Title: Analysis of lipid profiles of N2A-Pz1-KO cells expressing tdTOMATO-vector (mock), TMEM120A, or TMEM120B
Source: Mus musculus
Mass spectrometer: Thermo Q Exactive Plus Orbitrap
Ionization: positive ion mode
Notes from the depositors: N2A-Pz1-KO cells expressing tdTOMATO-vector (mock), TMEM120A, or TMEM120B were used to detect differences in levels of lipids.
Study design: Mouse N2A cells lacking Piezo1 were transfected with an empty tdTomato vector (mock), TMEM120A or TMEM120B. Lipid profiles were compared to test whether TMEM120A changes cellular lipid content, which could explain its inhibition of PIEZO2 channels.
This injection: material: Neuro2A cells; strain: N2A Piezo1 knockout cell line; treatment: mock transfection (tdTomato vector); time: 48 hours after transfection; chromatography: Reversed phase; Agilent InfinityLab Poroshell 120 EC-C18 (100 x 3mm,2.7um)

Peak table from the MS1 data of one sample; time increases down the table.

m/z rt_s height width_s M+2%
865.7605 1026 1.1e5 16 -
832.8579 1026 1.1e5 9 -
822.7895 1027 5.1e5 12 -
827.7448 1027 7.8e4 10 -
922.8781 1027 2.9e5 11 -
368.3388 1027 9.3e4 12 -
948.8936 1028 4.5e5 11 27
694.6491 1028 4.0e5 10 -
962.9095 1028 3.9e5 10 -
459.4229 1028 7.2e4 112 -
395.3665 1029 1.5e5 11 -
907.8471 1029 3.9e5 13 -
367.3354 1029 3.2e5 12 -
885.7773 1029 1.8e5 10 -
672.5758 1030 5.1e5 11 -
988.9249 1030 2.3e5 11 35
954.8466 1030 1.2e5 17 -
964.9156 1030 1.1e5 10 -
824.7953 1030 9.0e4 9 -
975.9126 1030 2.0e5 10 -
932.8581 1031 4.5e5 15 -
848.8051 1031 2.8e5 13 -
941.8550 1031 1.7e5 16 -
974.9094 1032 2.8e5 11 -
633.5571 1032 8.5e4 8 -
649.5901 1032 7.2e4 15 -
698.5916 1032 9.3e4 11 -
976.9161 1032 8.1e4 11 -
935.8021 1033 1.8e5 12 -
959.8819 1033 7.4e4 10 -
866.8158 1034 2.6e5 21 -
940.8518 1034 2.5e5 17 -
697.5884 1034 1.7e5 10 -
936.8055 1034 1.2e5 13 -
682.6490 1034 7.9e4 10 -
659.5726 1035 2.7e5 9 12
720.6643 1035 2.1e5 11 17
958.8768 1035 1.1e5 16 -
911.8239 1035 2.1e5 23 -
458.4197 1035 1.8e5 313 -
896.8899 1036 1.6e5 12 -
886.8205 1037 3.6e5 16 -
434.3107 1037 1.0e5 406 -
655.6207 1037 3.7e5 10 -
840.8266 1037 1.3e5 11 -
523.4713 1037 8.7e4 11 -
423.3976 1038 2.3e5 10 -
936.8358 1038 2.0e5 11 -
551.5025 1038 1.9e5 10 -
381.3507 1038 8.6e4 12 -
793.7631 1038 6.9e5 11 -
867.8192 1038 1.6e5 21 -
694.6377 1038 1.1e5 9 -
565.5546 1039 4.5e5 12 11
865.8396 1039 5.6e5 10 -
966.8673 1039 9.2e4 17 -
892.8313 1040 4.2e5 15 -
794.7666 1040 4.1e5 11 -
509.4920 1040 2.7e5 12 -
577.5181 1040 1.3e5 13 -
409.3821 1040 1.5e5 19 -
706.6484 1040 1.0e5 17 -
819.7785 1041 6.2e5 10 18
866.8456 1041 1.7e5 11 -
874.8207 1041 9.8e4 16 -
918.8466 1041 2.8e5 13 -
591.5702 1041 2.1e5 13 -
922.9052 1042 2.0e5 14 -
890.8504 1043 4.0e5 13 -
589.5544 1043 1.3e5 12 -
908.8893 1043 2.1e5 11 -
933.9015 1044 3.0e5 12 -
956.8619 1044 2.1e5 15 -
912.8362 1044 3.9e5 13 -
919.8501 1044 2.1e5 14 -
595.9403 1044 1.1e5 11 -
590.5575 1044 7.8e4 8 -
647.5726 1045 4.8e5 13 -
845.7935 1045 2.5e5 11 23
515.4235 1045 2.1e5 256 -
380.2789 1045 2.1e5 417 -
944.8620 1045 1.1e5 13 -
946.9141 1046 4.7e5 11 -
932.8981 1046 4.4e5 12 -
492.4041 1046 3.1e5 330 -
563.9151 1046 2.2e5 444 -
506.4199 1046 2.2e5 423 -
487.3921 1046 1.0e5 242 -
402.2268 1046 9.1e4 95 -
705.7145 1046 1.8e5 15 -
500.3704 1046 1.8e5 355 -
564.9881 1046 1.5e5 435 -
534.4511 1046 9.8e4 386 -
544.4566 1046 9.1e4 17 -
868.8304 1046 7.9e4 8 -
762.6348 1046 7.4e4 10 -
429.4082 1047 1.6e5 12 -
696.6058 1047 1.1e5 11 -
504.3523 1047 7.5e4 71 -
598.9386 1047 7.1e4 354 -
673.6639 1047 7.0e4 8 -
301.2883 1047 1.2e5 10 -
702.7014 1047 1.0e5 14 -
440.2787 1047 1.0e5 157 -
717.7231 1047 7.1e4 16 -
678.6862 1048 5.4e5 12 -
397.3821 1048 2.3e5 13 -
951.9125 1048 1.3e5 12 -
1010.8938 1048 1.1e5 11 -
687.6762 1048 1.0e5 11 -
454.2941 1048 9.7e4 3 -
372.3689 1048 9.0e4 13 -
314.2914 1048 8.7e4 8 -
745.7545 1048 7.3e4 9 -
860.8887 1048 5.7e5 11 -
1026.9935 1048 4.9e5 9 31
386.3768 1048 3.1e5 11 -
679.6252 1048 2.2e5 17 -
472.4353 1048 1.8e5 198 -
501.4078 1048 1.8e5 281 -
529.4392 1048 1.4e5 256 -
369.5779 1048 1.1e5 9 -
682.6372 1049 3.9e5 14 -
658.6502 1049 2.7e5 9 -
537.8784 1049 2.5e5 370 -
520.4354 1049 2.4e5 248 -
938.8515 1049 2.1e5 11 -
1019.9495 1049 1.8e5 10 -
516.4262 1049 1.3e5 27 -
502.4102 1049 1.3e5 74 -
548.4668 1049 9.8e4 220 -
671.6419 1049 2.3e5 11 -
536.9569 1049 1.4e5 427 -
401.3765 1049 1.2e5 11 -
356.3509 1049 8.7e4 5 -
330.3361 1049 8.1e4 305 -
679.6894 1049 8.0e4 13 -
972.9297 1049 7.6e4 13 -
399.3462 1049 7.2e4 24 -
696.6642 1050 4.9e5 15 -
824.8050 1050 3.8e5 13 -
478.3885 1050 2.7e5 425 -
313.2881 1050 2.5e5 12 -
371.3653 1050 2.4e5 13 -
885.7864 1050 2.0e5 13 -
991.9440 1050 2.0e5 10 -
455.3867 1050 1.4e5 21 -
530.4414 1050 1.3e5 204 -
690.6956 1050 1.2e5 13 -
589.9467 1050 9.3e4 5 -
973.9335 1050 8.9e4 7 -
698.6704 1050 7.3e4 14 -
463.3451 1051 2.3e5 178 -
964.9250 1051 2.3e5 9 -
493.4074 1051 1.1e5 269 -
958.9139 1051 9.8e4 9 -
597.9358 1051 2.9e5 404 -
976.9248 1051 2.7e5 11 24
431.2615 1051 7.5e4 221 -
689.6920 1052 2.1e5 16 -
893.7915 1052 1.9e5 15 -
992.9472 1052 7.1e4 9 -
909.8567 1052 2.2e5 12 -
950.9089 1052 1.6e5 11 -
651.6063 1052 1.1e5 9 -
479.3920 1052 1.1e5 256 -
469.4023 1052 9.3e4 17 -
549.4701 1052 7.5e4 11 -
718.6819 1052 7.3e4 12 -
697.6673 1053 2.7e5 16 -
990.9405 1053 2.5e5 10 -
935.8776 1053 1.9e5 11 -
369.1262 1053 9.5e4 8 -
1020.9529 1053 1.3e5 10 -
449.3295 1054 2.6e5 273 -
430.2582 1054 2.2e5 312 -
444.2737 1054 1.9e5 191 -
850.8205 1054 6.6e5 12 19
911.8020 1054 3.9e5 12 27
1002.9404 1055 1.5e5 11 -
1016.9563 1055 1.4e5 9 38
895.8502 1055 1.1e5 21 -
855.7760 1055 1.0e5 9 -
531.8883 1055 7.2e4 8 -
876.8362 1055 3.7e5 13 -
881.7915 1056 7.2e4 8 -
694.6483 1057 4.3e5 18 -
937.8176 1057 3.1e5 11 24
877.8397 1057 2.4e5 12 -
960.8880 1057 2.0e5 14 -
968.8831 1057 1.4e5 18 -
1003.9440 1057 1.1e5 11 -
963.8330 1057 9.7e4 10 -
366.2634 1058 2.2e5 437 -
507.4234 1058 8.4e4 402 -
964.8376 1059 7.8e4 9 -
914.8518 1061 3.1e5 17 -
902.8518 1061 8.6e4 18 -
383.3663 1061 2.6e5 12 -
661.5884 1061 1.0e5 12 -
895.8870 1061 7.3e4 12 -
894.8469 1062 1.7e5 23 -
924.9210 1062 1.4e5 11 -
823.8019 1062 1.1e5 12 -
593.5863 1062 1.5e5 12 -
922.9144 1063 6.8e5 10 -
656.6331 1063 8.9e4 11 -
821.7945 1064 5.8e5 10 -
682.6496 1065 2.2e5 10 -
985.8972 1065 8.5e4 12 -
867.8500 1065 4.4e5 14 -
551.5027 1065 9.1e4 11 -
579.5339 1065 7.9e4 12 -
537.5234 1066 6.4e5 12 -
920.8627 1066 2.4e5 18 -
591.5701 1067 5.5e5 12 -
538.5267 1067 2.3e5 13 -
509.4921 1067 1.6e5 11 -
984.8931 1067 9.6e4 17 -
946.8779 1068 1.6e5 16 -
948.9300 1068 6.6e5 12 23
847.8098 1069 4.9e5 11 19
874.8283 1069 9.2e4 12 -
605.5494 1069 7.3e4 12 -
563.5389 1069 3.3e5 14 -
962.9370 1069 7.0e4 11 -
975.9492 1070 1.4e5 13 -
940.8675 1070 1.4e5 15 -
919.8868 1071 2.1e5 13 -
873.8248 1071 1.3e5 12 -
960.9299 1072 2.5e5 13 -
918.8823 1073 3.3e5 14 -
974.9457 1073 2.3e5 13 -
897.8135 1073 1.6e5 12 -
921.8231 1076 1.4e5 15 -
978.9408 1076 9.3e4 11 -
376.3947 1077 7.9e4 11 -
913.8182 1077 2.0e5 13 24
663.6041 1077 1.7e5 12 -
698.6807 1078 1.1e5 11 -
852.8368 1079 2.9e5 16 22
992.9567 1079 7.1e4 11 -
675.6041 1080 6.4e5 12 12
878.8523 1080 4.8e5 13 -
670.6490 1080 4.7e5 11 -
940.8370 1080 2.3e5 12 -
486.3549 1080 9.2e4 430 -
1018.9722 1080 9.0e4 13 -
664.6076 1080 8.1e4 11 -
699.6845 1080 7.1e4 12 -
1004.9565 1081 1.2e5 11 25
689.6196 1081 1.0e5 13 -
883.8076 1081 8.7e4 12 -
1030.9720 1081 7.3e4 11 -
724.6957 1081 9.4e4 12 -
701.6195 1082 2.4e5 12 -
989.9279 1082 7.9e4 13 -
939.8335 1082 3.5e5 11 -
965.8492 1082 2.3e5 13 -
1019.9754 1082 7.5e4 11 -
996.9149 1083 8.1e4 21 -
904.8679 1083 2.5e5 13 -
988.9203 1083 1.6e5 15 -
966.8527 1084 1.7e5 13 -
991.8649 1085 7.8e4 13 -
943.8870 1085 8.4e4 17 -
986.9095 1086 4.7e5 14 -
942.8835 1087 1.4e5 18 -
912.8522 1090 8.0e4 11 -
922.8785 1092 1.3e5 23 26
952.9527 1092 7.3e4 11 -
849.8259 1093 3.0e5 11 19
537.5235 1093 3.1e5 13 -
895.8814 1093 3.0e5 14 -
937.9335 1093 2.7e5 10 10
948.8938 1093 1.7e5 15 -
594.5892 1093 1.6e5 11 -
950.9460 1094 3.0e5 11 -
936.9301 1095 3.7e5 11 -
922.9077 1095 9.6e4 15 -
962.9457 1095 3.9e5 12 27
593.5859 1095 3.8e5 11 -
565.5547 1095 3.6e5 14 -
875.8413 1096 2.3e5 12 21
976.9615 1097 3.1e5 12 26
974.9096 1097 9.9e4 16 -
592.5736 1097 7.8e4 14 -
563.5390 1097 1.6e5 14 -
947.9181 1097 1.4e5 13 -
619.6014 1098 1.4e5 13 -
307.0991 1098 9.2e4 273 -
591.5702 1099 1.5e5 15 -
901.8564 1099 7.3e4 14 33
923.8386 1099 5.1e5 13 23
946.9141 1099 2.1e5 14 -
988.9614 1100 1.4e5 13 25
1002.9771 1100 1.2e5 12 31
944.8991 1103 4.1e5 16 -
949.8546 1104 9.6e4 15 -
941.8495 1107 2.2e5 11 -
880.8683 1107 1.6e5 22 -
942.8530 1109 1.4e5 12 -
1032.9882 1109 9.2e4 13 -
969.8720 1109 8.1e4 13 -
906.8839 1110 2.7e5 14 -
968.8686 1111 2.3e5 13 -
993.8808 1112 2.1e5 13 -
991.9425 1112 1.1e5 14 -
967.8652 1112 3.4e5 13 -
932.8996 1113 1.5e5 14 -
703.6355 1113 1.0e5 11 -
729.6512 1113 9.2e4 10 -
724.6958 1113 2.2e5 11 -
371.3577 1113 1.0e5 13 -
1014.9412 1114 2.7e5 15 -
994.8844 1114 1.5e5 13 -
691.6355 1114 1.3e5 11 12
1016.9534 1115 1.1e5 16 -
1015.9447 1117 1.9e5 16 -
950.9097 1122 9.1e4 15 -
899.8390 1124 5.6e5 12 22
593.5862 1124 1.0e5 15 -
877.8574 1125 1.3e5 12 -
964.9616 1126 1.9e5 11 27
537.5237 1126 1.5e5 12 -
978.9775 1126 1.4e5 12 -
565.5549 1127 1.8e5 12 -
897.8937 1127 1.1e5 11 -
976.9254 1127 1.1e5 15 -
621.6173 1127 9.5e4 12 -
990.9773 1127 2.0e5 12 25
1004.9931 1128 1.5e5 13 34
563.5392 1129 7.6e4 11 -
903.8729 1129 1.2e5 12 -
953.8767 1129 8.4e4 14 -
951.8700 1130 3.3e5 14 -
974.9454 1130 1.3e5 15 -
1016.9929 1130 7.8e4 15 34
591.5704 1131 7.1e4 14 -
952.8735 1132 2.2e5 15 -
972.9307 1136 2.0e5 16 -
969.8810 1142 1.5e5 12 25
934.9153 1143 1.5e5 13 -
908.8996 1143 9.6e4 16 -
995.8966 1143 2.3e5 12 25
1019.9741 1143 7.4e4 13 -
935.9186 1144 1.0e5 14 -
1016.9570 1146 5.7e5 15 33
1042.9728 1149 1.1e5 17 -
960.9309 1149 7.6e4 15 -
1021.9123 1149 1.2e5 15 -
752.7271 1150 5.2e5 11 14
757.6824 1151 2.2e5 12 17
780.7588 1151 7.3e4 11 -
565.5552 1159 7.6e4 11 -
928.8741 1160 2.2e5 12 -
1007.0093 1160 7.1e4 12 -
992.9934 1160 1.0e5 12 29
929.8773 1162 7.4e4 11 -
927.8707 1162 3.4e5 12 -
977.9654 1163 1.1e5 13 -
951.9447 1163 1.1e5 12 -
976.9569 1165 2.1e5 15 -
953.8861 1165 4.3e5 14 25
979.9018 1166 1.7e5 14 -
1019.0090 1166 1.2e5 13 -
1033.0247 1166 7.9e4 13 -
974.9465 1167 6.6e5 14 -
980.9052 1167 1.2e5 14 -
1000.9623 1168 8.3e4 15 -
992.9573 1178 2.2e5 12 -
993.9607 1180 1.5e5 12 -
1018.9729 1181 5.8e5 13 26
1023.9282 1181 1.2e5 12 29
962.9467 1183 7.6e4 13 -
1044.9886 1184 3.6e5 15 29
1049.9438 1184 8.2e4 14 28
1163.0517 1187 8.9e4 13 33
1071.0041 1188 8.9e4 18 -
785.7138 1192 9.6e4 11 19
759.6982 1193 8.9e4 11 -
780.7585 1193 2.2e5 11 14
754.7429 1195 8.3e4 11 18
951.9500 1201 3.4e5 12 -
955.9019 1201 1.6e5 12 -
950.9467 1203 5.2e5 12 -
952.9533 1203 1.2e5 12 -
956.9052 1203 1.1e5 13 -
976.9623 1204 6.4e5 15 25
981.9175 1204 1.9e5 15 -
1002.9780 1207 2.4e5 15 34
1047.0043 1222 3.9e5 14 30
1051.9596 1223 9.0e4 13 29
1077.9750 1227 8.3e4 15 34
1073.0198 1228 3.5e5 15 31
1191.0830 1229 1.0e5 15 35
1100.0390 1231 8.3e4 17 -
1099.0355 1233 1.1e5 17 -
369.3513 1244 4.0e5 15 4
978.9782 1247 1.4e5 13 26
